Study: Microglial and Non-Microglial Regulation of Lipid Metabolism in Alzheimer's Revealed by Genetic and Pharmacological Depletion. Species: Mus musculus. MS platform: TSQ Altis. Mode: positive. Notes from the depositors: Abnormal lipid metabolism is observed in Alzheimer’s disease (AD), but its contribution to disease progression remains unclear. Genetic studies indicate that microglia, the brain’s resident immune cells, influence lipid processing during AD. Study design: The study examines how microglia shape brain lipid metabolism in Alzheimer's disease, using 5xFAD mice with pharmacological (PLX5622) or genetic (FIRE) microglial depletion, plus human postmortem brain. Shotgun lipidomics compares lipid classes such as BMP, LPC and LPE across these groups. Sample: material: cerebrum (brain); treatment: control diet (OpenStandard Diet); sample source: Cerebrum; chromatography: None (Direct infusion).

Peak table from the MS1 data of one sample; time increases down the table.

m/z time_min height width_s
562.1 0.47 1.4e5 9
985.0 0.48 2.7e5 15
689.8 0.48 2.7e5 6
904.9 0.48 2.6e5 19
553.6 0.48 2.4e5 14
576.5 0.48 2.3e5 6
569.7 0.48 2.2e5 16
613.9 0.48 2.2e5 15
637.8 0.48 1.5e5 8
604.1 0.50 2.7e5 6
658.9 0.50 2.7e5 9
649.5 0.50 2.6e5 16
875.1 0.50 2.4e5 5
874.5 0.50 2.4e5 4
937.6 0.50 2.2e5 4
922.4 0.50 1.9e5 5
872.8 0.50 1.8e5 3
562.4 0.50 1.7e5 4
581.8 0.50 1.7e5 6
636.6 0.50 1.7e5 6
584.6 0.50 1.5e5 8
664.2 0.55 2.1e4 6
660.1 0.58 2.3e4 4
550.2 0.60 1.8e4 8
623.7 0.65 1.5e4 4
954.5 0.70 2.7e5 289
996.7 0.70 2.6e5 298
992.9 0.70 2.3e5 10
987.8 0.72 2.7e5 18
882.9 0.72 2.7e5 6
892.8 0.72 2.7e5 8
949.4 0.72 2.7e5 6
609.3 0.72 2.6e5 263
560.4 0.72 2.6e5 20
990.4 0.72 2.5e5 9
656.5 0.72 2.4e5 271
523.2 0.72 2.4e5 19
622.4 0.72 2.3e5 277
522.3 0.72 2.3e5 20
635.8 0.72 2.3e5 18
585.2 0.72 2.2e5 19
678.4 0.72 2.2e5 13
612.2 0.72 2.2e5 5
643.2 0.72 2.1e5 272
611.0 0.72 2.0e5 12
511.4 0.72 2.0e5 4
567.3 0.72 1.9e5 19
555.0 0.72 1.9e5 20
597.7 0.72 1.9e5 10
562.3 0.72 1.8e5 5
637.9 0.72 1.8e5 14
590.9 0.72 1.7e5 8
973.1 0.73 2.6e5 15
533.2 0.73 2.6e5 19
991.2 0.73 2.5e5 10
965.0 0.73 2.4e5 7
649.5 0.73 2.4e5 262
989.4 0.73 2.3e5 8
625.3 0.73 2.3e5 274
520.2 0.73 2.3e5 15
663.1 0.73 2.2e5 15
591.3 0.73 2.2e5 18
607.4 0.73 2.1e5 17
569.1 0.73 2.0e5 14
578.3 0.73 1.9e5 20
606.6 0.73 1.8e5 19
666.2 0.73 1.8e5 8
555.4 0.73 1.7e5 8
640.1 0.73 1.7e5 9
628.0 0.73 1.6e5 7
583.2 0.73 1.6e5 7
568.2 0.73 1.5e5 11
556.3 0.73 1.3e5 14
961.7 0.75 2.7e5 263
831.9 0.75 2.7e5 7
935.7 0.75 2.7e5 11
977.0 0.75 2.6e5 260
941.1 0.75 2.6e5 18
641.5 0.75 2.6e5 260
959.9 0.75 2.5e5 17
521.2 0.75 2.5e5 18
638.6 0.75 2.4e5 267
997.4 0.75 2.4e5 12
686.4 0.75 2.2e5 267
948.2 0.75 2.1e5 9
640.9 0.75 2.1e5 15
597.2 0.75 2.0e5 20
626.2 0.75 1.9e5 262
577.8 0.75 1.6e5 8
608.7 0.75 1.5e5 10
511.0 0.75 1.5e5 7
500.3 0.75 1.4e5 19
560.2 0.75 1.4e5 10
885.2 0.77 2.6e5 8
637.3 0.77 2.5e5 14
561.4 0.77 2.4e5 20
598.2 0.77 1.9e5 16
581.8 0.77 1.6e5 8
957.5 0.78 2.8e5 15
593.1 0.78 2.8e5 8
